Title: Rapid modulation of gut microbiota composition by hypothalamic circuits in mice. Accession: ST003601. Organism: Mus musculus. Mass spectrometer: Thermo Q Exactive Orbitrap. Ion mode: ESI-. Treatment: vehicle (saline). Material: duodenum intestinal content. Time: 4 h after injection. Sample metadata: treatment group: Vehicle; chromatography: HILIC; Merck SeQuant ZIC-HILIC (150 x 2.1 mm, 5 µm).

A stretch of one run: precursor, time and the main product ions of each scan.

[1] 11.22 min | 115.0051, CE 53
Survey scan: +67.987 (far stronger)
* 50.409 -> 76
* 51.192 -> 69
* 51.560 -> 64
* 63.100 -> 70
* 67.406 -> 80
* 85.922 -> 100
* 102.873 -> 86

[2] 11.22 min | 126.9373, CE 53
* 52.938 -> 30
* 58.054 -> 31
* 74.915 -> 32
* 82.947 -> 100
* 91.990 -> 83

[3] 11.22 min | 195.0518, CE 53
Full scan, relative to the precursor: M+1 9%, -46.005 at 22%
* 51.122 -> 58
* 51.809 -> 64
* 60.167 -> 68
* 64.059 -> 61
* 64.152 -> 61
* 65.243 -> 65
* 65.716 -> 58
* 77.158 -> 73
* 91.990 -> 100

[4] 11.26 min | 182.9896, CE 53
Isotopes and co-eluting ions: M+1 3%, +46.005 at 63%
* 68.996 -> 100
* 112.987 -> 23

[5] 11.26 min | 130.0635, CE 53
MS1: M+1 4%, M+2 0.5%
* 88.041 -> 58
* 89.044 -> 100
* 91.994 -> 3

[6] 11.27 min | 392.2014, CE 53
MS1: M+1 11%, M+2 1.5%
* 88.041 -> 100
* 91.992 -> 3
* 130.063 -> 7

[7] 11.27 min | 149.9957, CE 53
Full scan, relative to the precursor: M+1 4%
* 53.246 -> 64
* 64.957 -> 54
* 91.991 -> 100
* 137.555 -> 68

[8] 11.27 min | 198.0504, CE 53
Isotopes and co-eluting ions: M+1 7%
* 52.908 -> 7
* 83.092 -> 10
* 88.041 -> 100
* 91.992 -> 17
* 115.072 -> 10
* 119.934 -> 9

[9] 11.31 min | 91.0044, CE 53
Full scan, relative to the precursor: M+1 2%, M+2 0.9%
* 56.515 -> 96
* 56.595 -> 100
* 57.214 -> 90
* 58.883 -> 90
* 60.924 -> 90

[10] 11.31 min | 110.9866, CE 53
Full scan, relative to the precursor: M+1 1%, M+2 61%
* 78.959 -> 100

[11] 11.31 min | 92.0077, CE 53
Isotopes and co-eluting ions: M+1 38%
* 56.701 -> 85
* 58.949 -> 80
* 64.739 -> 88
* 70.900 -> 100
* 75.603 -> 84

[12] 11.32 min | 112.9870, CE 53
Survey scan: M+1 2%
* 67.997 -> 3
* 68.996 -> 100
* 78.960 -> 3
* 80.964 -> 10
* 83.117 -> 2
* 86.102 -> 2
* 112.988 -> 3

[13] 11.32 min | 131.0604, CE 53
* 88.041 -> 52
* 89.044 -> 100
* 91.989 -> 3
* 91.994 -> 3

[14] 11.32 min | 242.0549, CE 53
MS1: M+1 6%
* 78.959 -> 100
* 110.987 -> 5

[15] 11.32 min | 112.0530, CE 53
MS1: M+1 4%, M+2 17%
* 50.912 -> 9
* 78.959 -> 64
* 97.029 -> 13
* 112.053 -> 100

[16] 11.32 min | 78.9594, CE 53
* 56.377 -> 1
* 63.962 -> 2
* 66.854 -> 2
* 67.746 -> 2
* 78.960 -> 100

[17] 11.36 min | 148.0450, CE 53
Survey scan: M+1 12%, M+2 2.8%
* 52.418 -> 42
* 68.818 -> 42
* 79.927 -> 44
* 91.992 -> 100
* 93.390 -> 44
* 94.187 -> 49
* 125.587 -> 53
* 131.279 -> 50

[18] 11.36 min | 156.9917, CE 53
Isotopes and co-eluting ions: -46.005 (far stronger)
* 51.878 -> 2
* 61.234 -> 2
* 78.960 -> 100
* 81.642 -> 3
* 110.987 -> 7
* 134.565 -> 2

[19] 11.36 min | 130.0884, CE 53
* 88.041 -> 100

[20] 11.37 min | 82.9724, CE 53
* 52.977 -> 67
* 66.959 -> 100
* 77.911 -> 74

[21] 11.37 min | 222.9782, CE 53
* 53.810 -> 4
* 58.599 -> 3
* 68.350 -> 4
* 78.960 -> 100
* 110.987 -> 12
* 164.325 -> 4
* 193.632 -> 4

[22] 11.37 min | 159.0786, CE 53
* 74.148 -> 80
* 75.213 -> 80
* 88.041 -> 81
* 91.992 -> 100

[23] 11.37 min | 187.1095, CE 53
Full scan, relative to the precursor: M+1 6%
* 62.899 -> 42
* 91.991 -> 84
* 145.100 -> 100
* 169.167 -> 52
* 176.224 -> 51

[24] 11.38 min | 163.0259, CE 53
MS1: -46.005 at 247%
* 79.233 -> 97
* 99.094 -> 100
* 110.740 -> 83
* 120.304 -> 100
* 122.586 -> 80

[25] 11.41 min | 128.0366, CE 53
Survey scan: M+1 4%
* 67.287 -> 8
* 104.499 -> 8
* 112.245 -> 9
* 115.985 -> 8
* 128.037 -> 100

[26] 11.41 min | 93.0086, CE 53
* 54.026 -> 31
* 70.653 -> 38
* 72.140 -> 34
* 75.525 -> 40
* 79.392 -> 33
* 82.608 -> 37
* 93.010 -> 100

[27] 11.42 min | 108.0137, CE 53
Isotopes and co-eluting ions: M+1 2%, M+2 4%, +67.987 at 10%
* 61.988 -> 2
* 63.962 -> 100
* 64.970 -> 6
* 108.014 -> 4

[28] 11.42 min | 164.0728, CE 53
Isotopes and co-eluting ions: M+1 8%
* 51.351 -> 28
* 54.106 -> 30
* 54.602 -> 30
* 57.758 -> 30
* 91.991 -> 57
* 93.553 -> 33
* 147.047 -> 100
* 164.074 -> 63

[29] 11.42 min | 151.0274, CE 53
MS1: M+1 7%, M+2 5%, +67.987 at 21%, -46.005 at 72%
* 91.993 -> 88
* 108.022 -> 86
* 117.116 -> 45
* 125.132 -> 41
* 151.027 -> 100

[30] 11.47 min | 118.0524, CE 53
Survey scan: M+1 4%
* 72.009 -> 50
* 74.025 -> 100
* 114.814 -> 2
* 118.052 -> 34

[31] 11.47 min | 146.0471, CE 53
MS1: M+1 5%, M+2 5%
* 61.988 -> 65
* 91.991 -> 16
* 102.057 -> 15
* 103.061 -> 100
* 129.041 -> 45

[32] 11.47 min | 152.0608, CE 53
* 70.958 -> 19
* 96.100 -> 22
* 107.068 -> 100
* 134.051 -> 45

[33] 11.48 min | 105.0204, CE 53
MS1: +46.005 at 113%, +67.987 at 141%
* 59.014 -> 100
* 72.993 -> 19
* 91.992 -> 35
* 105.020 -> 70

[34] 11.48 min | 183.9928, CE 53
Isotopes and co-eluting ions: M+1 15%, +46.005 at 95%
* 68.996 -> 100
* 69.999 -> 50
* 83.083 -> 15
* 113.990 -> 22

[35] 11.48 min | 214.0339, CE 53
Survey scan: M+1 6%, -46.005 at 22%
* 80.026 -> 35
* 92.995 -> 40
* 102.057 -> 100
* 146.048 -> 47

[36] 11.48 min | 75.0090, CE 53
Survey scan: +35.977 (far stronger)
* 64.308 -> 15
* 68.983 -> 16
* 70.927 -> 14
* 75.009 -> 100

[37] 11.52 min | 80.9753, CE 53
* 54.899 -> 78
* 68.925 -> 100
* 75.949 -> 89

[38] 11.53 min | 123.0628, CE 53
* 50.049 -> 22
* 75.013 -> 57
* 77.029 -> 100
* 90.941 -> 22
* 91.990 -> 39
* 123.063 -> 28

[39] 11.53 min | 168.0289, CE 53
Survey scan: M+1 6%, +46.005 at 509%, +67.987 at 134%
* 91.992 -> 29
* 96.973 -> 19
* 100.041 -> 100
* 108.884 -> 18
* 168.029 -> 96

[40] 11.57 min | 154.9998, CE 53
* 53.606 -> 48
* 55.394 -> 43
* 60.420 -> 45
* 80.578 -> 48
* 91.991 -> 100
* 135.894 -> 53

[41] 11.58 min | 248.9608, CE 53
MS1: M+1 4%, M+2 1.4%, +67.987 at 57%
* 84.991 -> 7
* 91.989 -> 4
* 112.987 -> 100
* 201.152 -> 2
* 204.215 -> 2

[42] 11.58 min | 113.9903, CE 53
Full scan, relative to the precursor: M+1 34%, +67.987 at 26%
* 50.720 -> 17
* 53.596 -> 20
* 60.014 -> 21
* 68.783 -> 20
* 77.287 -> 23
* 91.990 -> 100

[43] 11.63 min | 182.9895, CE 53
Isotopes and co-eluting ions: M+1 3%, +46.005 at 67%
* 68.996 -> 100
* 112.987 -> 22

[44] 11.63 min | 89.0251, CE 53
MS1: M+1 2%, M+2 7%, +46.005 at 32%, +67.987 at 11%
* 52.342 -> 2
* 66.931 -> 3
* 71.014 -> 5
* 74.626 -> 3
* 89.025 -> 100

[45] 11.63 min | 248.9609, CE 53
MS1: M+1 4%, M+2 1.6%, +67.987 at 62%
* 76.997 -> 20
* 91.992 -> 100
* 112.988 -> 24
* 113.990 -> 34

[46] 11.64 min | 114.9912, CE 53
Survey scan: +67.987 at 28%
* 61.327 -> 43
* 67.109 -> 42
* 90.943 -> 43
* 91.989 -> 100
* 91.994 -> 85

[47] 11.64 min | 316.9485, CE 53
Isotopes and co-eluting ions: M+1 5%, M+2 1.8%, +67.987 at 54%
* 65.554 -> 38
* 106.674 -> 42
* 112.987 -> 100
* 113.991 -> 52
* 248.867 -> 51

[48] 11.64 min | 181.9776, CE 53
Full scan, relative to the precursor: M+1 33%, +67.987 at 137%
* 60.916 -> 25
* 91.993 -> 100
* 113.991 -> 58
* 159.963 -> 34

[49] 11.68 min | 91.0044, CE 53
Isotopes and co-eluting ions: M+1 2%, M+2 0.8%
* 57.516 -> 90
* 68.851 -> 79
* 69.398 -> 82
* 88.802 -> 100

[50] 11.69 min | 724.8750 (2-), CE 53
* 112.987 -> 100
* 180.974 -> 4
* 248.962 -> 5
* 271.645 -> 4
* 384.937 -> 6
* 396.587 -> 4
* 452.925 -> 17
* 520.909 -> 8
* 579.657 -> 4
* 588.899 -> 27
* 599.410 -> 4
* 656.892 -> 9
* 724.870 -> 5
* 792.868 -> 5

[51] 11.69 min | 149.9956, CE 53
* 50.495 -> 81
* 73.840 -> 95
* 99.078 -> 92
* 138.033 -> 100

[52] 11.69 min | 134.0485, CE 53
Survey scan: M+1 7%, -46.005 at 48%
* 52.990 -> 6
* 87.874 -> 7
* 88.042 -> 9
* 91.992 -> 16
* 92.026 -> 19
* 107.038 -> 48
* 134.049 -> 100

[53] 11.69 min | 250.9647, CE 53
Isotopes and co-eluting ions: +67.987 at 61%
* 68.996 -> 71
* 91.988 -> 96
* 91.994 -> 100
* 136.162 -> 48

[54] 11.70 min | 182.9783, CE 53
* 68.996 -> 100
* 112.987 -> 24

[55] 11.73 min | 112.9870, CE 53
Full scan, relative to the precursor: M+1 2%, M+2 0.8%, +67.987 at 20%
* 62.432 -> 30
* 68.996 -> 87
* 76.206 -> 35
* 76.557 -> 34
* 84.991 -> 100
* 101.947 -> 34

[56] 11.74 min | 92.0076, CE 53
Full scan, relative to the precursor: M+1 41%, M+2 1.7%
* 57.135 -> 76
* 73.067 -> 100
* 75.919 -> 71
* 77.836 -> 78

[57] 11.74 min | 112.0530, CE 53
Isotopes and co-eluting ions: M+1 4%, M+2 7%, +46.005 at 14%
* 78.960 -> 5
* 83.025 -> 4
* 91.993 -> 17
* 112.053 -> 100

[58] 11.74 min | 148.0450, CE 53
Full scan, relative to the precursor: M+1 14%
* 52.016 -> 23
* 77.975 -> 22
* 91.988 -> 100
* 91.995 -> 62

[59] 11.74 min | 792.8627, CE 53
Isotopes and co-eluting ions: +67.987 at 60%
* 91.989 -> 60
* 112.987 -> 100
* 200.952 -> 17
* 329.342 -> 16
* 356.858 -> 20
* 428.681 -> 15
* 495.380 -> 18
* 527.990 -> 18
* 593.233 -> 17
* 712.842 -> 19
* 780.308 -> 22

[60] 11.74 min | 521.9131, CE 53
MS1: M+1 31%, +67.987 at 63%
* 50.926 -> 33
* 53.931 -> 32
* 91.989 -> 65
* 91.994 -> 59
* 112.987 -> 100
* 197.057 -> 53
* 286.190 -> 42
* 296.689 -> 44

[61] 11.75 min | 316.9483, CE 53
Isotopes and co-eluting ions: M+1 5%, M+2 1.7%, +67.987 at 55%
* 59.311 -> 12
* 62.613 -> 13
* 91.992 -> 100
* 167.669 -> 17
* 196.687 -> 16
* 212.584 -> 18

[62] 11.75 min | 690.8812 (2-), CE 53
* 102.920 -> 25
* 110.697 -> 23
* 112.987 -> 100
* 147.030 -> 23
* 359.757 -> 25
* 664.700 -> 31
* 792.849 -> 33
* 807.318 -> 29

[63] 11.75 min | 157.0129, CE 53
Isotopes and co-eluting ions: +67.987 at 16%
* 55.495 -> 38
* 75.713 -> 37
* 78.960 -> 68
* 80.955 -> 37
* 89.025 -> 100
* 98.689 -> 47
* 107.815 -> 40
* 140.611 -> 40

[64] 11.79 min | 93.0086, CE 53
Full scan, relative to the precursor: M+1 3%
* 53.481 -> 86
* 54.025 -> 84
* 55.047 -> 90
* 62.004 -> 88
* 72.455 -> 96
* 83.446 -> 100

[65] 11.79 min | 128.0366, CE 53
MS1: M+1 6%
* 54.335 -> 8
* 56.335 -> 9
* 58.259 -> 8
* 93.543 -> 9
* 122.073 -> 10
* 124.356 -> 11
* 128.037 -> 100

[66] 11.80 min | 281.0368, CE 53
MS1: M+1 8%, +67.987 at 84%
* 87.075 -> 21
* 91.992 -> 29
* 127.053 -> 43
* 145.063 -> 100

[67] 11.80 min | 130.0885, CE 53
* 61.988 -> 100
* 64.903 -> 11
* 88.041 -> 32
* 91.988 -> 15
* 91.993 -> 35
* 102.139 -> 12
* 130.089 -> 66

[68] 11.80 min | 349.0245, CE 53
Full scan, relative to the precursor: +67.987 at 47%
* 64.788 -> 24
* 91.750 -> 26
* 114.498 -> 25
* 145.063 -> 100
* 163.403 -> 30
* 309.595 -> 27

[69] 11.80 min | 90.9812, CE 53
* 51.618 -> 90
* 58.701 -> 86
* 60.291 -> 100
* 73.497 -> 96
* 82.543 -> 92

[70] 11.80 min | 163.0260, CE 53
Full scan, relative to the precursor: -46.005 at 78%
* 91.993 -> 100
* 117.988 -> 58
* 126.319 -> 72
* 160.319 -> 58

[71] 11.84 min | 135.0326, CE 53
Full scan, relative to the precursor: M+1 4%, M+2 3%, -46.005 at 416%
* 50.069 -> 5
* 65.015 -> 44
* 66.010 -> 20
* 89.025 -> 15
* 91.993 -> 8
* 92.026 -> 100
* 119.030 -> 6
* 135.033 -> 71

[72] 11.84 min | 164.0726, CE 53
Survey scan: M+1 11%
* 56.734 -> 41
* 70.128 -> 52
* 72.251 -> 44
* 96.356 -> 49
* 131.197 -> 51
* 147.047 -> 100
* 151.200 -> 49
* 161.383 -> 57
* 164.073 -> 57

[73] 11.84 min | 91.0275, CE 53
* 52.257 -> 84
* 88.528 -> 100

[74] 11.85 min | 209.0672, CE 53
* 56.199 -> 99
* 118.988 -> 100

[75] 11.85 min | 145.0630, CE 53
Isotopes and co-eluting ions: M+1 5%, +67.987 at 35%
* 81.656 -> 31
* 82.130 -> 34
* 91.990 -> 64
* 102.057 -> 100
* 115.171 -> 36

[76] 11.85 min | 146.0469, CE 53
* 54.061 -> 33
* 66.943 -> 36
* 91.988 -> 91
* 91.994 -> 100

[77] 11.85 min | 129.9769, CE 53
* 61.988 -> 100
* 79.502 -> 7
* 88.041 -> 13
* 124.710 -> 6

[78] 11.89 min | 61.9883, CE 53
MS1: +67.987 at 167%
* 61.988 -> 100

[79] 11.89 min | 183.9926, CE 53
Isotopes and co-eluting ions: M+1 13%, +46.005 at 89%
* 68.996 -> 100
* 69.999 -> 36
* 112.987 -> 15
* 113.990 -> 18

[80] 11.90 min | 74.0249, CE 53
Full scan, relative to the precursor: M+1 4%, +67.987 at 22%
* 74.025 -> 100

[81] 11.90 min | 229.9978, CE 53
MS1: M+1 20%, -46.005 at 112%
* 68.996 -> 100
* 69.999 -> 31
* 81.989 -> 9
* 89.011 -> 8
* 91.987 -> 11
* 91.992 -> 14
* 112.987 -> 13
* 113.990 -> 12
* 116.903 -> 9
* 144.048 -> 10

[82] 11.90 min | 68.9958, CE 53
* 53.300 -> 100
* 54.241 -> 99

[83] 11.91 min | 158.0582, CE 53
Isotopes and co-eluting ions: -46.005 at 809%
* 53.501 -> 29
* 57.502 -> 28
* 66.442 -> 34
* 70.117 -> 28
* 71.452 -> 32
* 74.958 -> 32
* 83.623 -> 27
* 85.053 -> 30
* 85.727 -> 31
* 112.053 -> 100
* 118.669 -> 33
* 129.352 -> 38

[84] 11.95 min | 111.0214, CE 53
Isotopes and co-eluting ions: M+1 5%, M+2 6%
* 59.789 -> 5
* 59.862 -> 4
* 68.935 -> 5
* 78.959 -> 100
* 80.533 -> 5
* 111.022 -> 34

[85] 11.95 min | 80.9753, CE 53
* 54.337 -> 100
* 55.253 -> 92
* 56.614 -> 89

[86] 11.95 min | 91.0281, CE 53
* 53.036 -> 84
* 58.947 -> 80
* 70.860 -> 100

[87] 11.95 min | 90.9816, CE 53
* 64.839 -> 100

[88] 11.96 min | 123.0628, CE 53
* 53.065 -> 45
* 62.921 -> 51
* 77.029 -> 66
* 91.994 -> 100
* 118.935 -> 50

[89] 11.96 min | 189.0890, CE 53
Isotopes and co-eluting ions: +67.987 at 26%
* 61.988 -> 100
* 62.057 -> 27
* 91.993 -> 42
* 97.042 -> 34
* 106.969 -> 32
* 144.896 -> 32

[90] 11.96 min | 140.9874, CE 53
* 51.398 -> 71
* 53.664 -> 90
* 58.632 -> 79
* 60.432 -> 92
* 71.324 -> 95
* 72.242 -> 81
* 77.376 -> 86
* 91.991 -> 100

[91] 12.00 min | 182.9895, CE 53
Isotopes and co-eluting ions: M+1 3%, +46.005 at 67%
* 68.996 -> 100
* 112.987 -> 24
